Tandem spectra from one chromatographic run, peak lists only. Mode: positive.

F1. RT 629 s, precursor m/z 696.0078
<pre>
115.111	32
117.093	43
119.084	32
173.159	44
185.133	33
190.901	100
264.853	37
268.120	37
319.067	36
351.266	38
351.362	34
429.168	36
429.277	32
523.476	40
</pre>

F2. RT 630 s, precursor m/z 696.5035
<pre>
101.098	56
109.104	76
117.084	55
119.085	56
148.047	55
150.007	56
173.151	100
185.130	76
321.317	55
369.267	87
387.268	55
445.314	78
599.482	59
693.440	66
</pre>

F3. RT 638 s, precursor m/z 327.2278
<pre>
92.978	7
117.976	7
147.076	9
157.101	5
159.120	6
174.862	8
220.868	10
235.892	7
243.882	9
244.908	6
245.877	9
251.144	5
325.212	13
327.228	100
</pre>

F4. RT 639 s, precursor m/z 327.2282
<pre>
123.083	5
131.067	4
140.991	4
158.960	5
192.875	5
195.967	5
199.037	5
215.888	6
233.901	11
256.264	5
256.891	6
307.215	5
325.216	9
327.229	100
</pre>

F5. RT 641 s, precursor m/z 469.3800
<pre>
116.061	7
159.007	7
166.105	7
181.066	7
183.108	7
197.007	7
287.171	15
298.928	8
303.132	8
337.141	11
340.200	8
466.546	10
467.400	12
469.384	100
</pre>

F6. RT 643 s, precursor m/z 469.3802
<pre>
84.044	7
96.080	5
102.072	5
125.095	5
170.993	5
175.017	5
177.082	8
185.008	9
199.065	5
199.147	5
201.002	5
287.171	24
375.982	6
469.381	100
</pre>

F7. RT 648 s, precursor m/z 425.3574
<pre>
120.965	13
127.975	13
158.998	24
164.989	14
167.036	19
170.996	19
174.993	18
178.983	16
179.009	16
185.009	18
189.004	14
213.044	19
267.109	13
425.356	100
</pre>

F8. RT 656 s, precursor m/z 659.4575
<pre>
115.080	4
142.048	4
177.114	4
198.234	4
255.061	5
321.238	4
327.226	4
335.276	4
356.943	4
374.123	4
413.130	4
419.252	7
491.265	6
659.462	100
</pre>

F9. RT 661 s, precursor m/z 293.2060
<pre>
115.963	100
115.990	10
117.960	69
119.959	14
133.974	21
176.152	9
211.947	15
229.957	12
251.147	9
252.981	12
263.235	10
264.100	10
278.139	10
280.135	9
</pre>

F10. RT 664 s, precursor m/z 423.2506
<pre>
131.002	50
145.015	60
146.982	44
158.995	56
170.995	92
172.994	51
173.008	48
176.983	49
177.005	43
184.983	61
185.011	78
189.005	100
215.038	63
321.144	41
</pre>

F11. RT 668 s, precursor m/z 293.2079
<pre>
93.962	11
94.901	10
95.085	10
115.964	100
116.970	11
117.959	77
119.953	20
121.099	9
133.977	14
135.969	13
211.945	33
213.947	9
229.960	12
291.225	8
</pre>

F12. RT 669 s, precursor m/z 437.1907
<pre>
114.088	9
130.070	10
155.020	10
171.982	9
174.997	9
175.153	9
176.989	14
185.055	9
199.025	10
217.085	9
331.177	11
369.203	9
391.262	9
437.188	100
</pre>

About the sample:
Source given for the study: environmental samples
Acquired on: maXis
Preparation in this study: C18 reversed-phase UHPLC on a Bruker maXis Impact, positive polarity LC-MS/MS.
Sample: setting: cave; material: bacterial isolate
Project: Cave Bacteria Metabolic Profiling
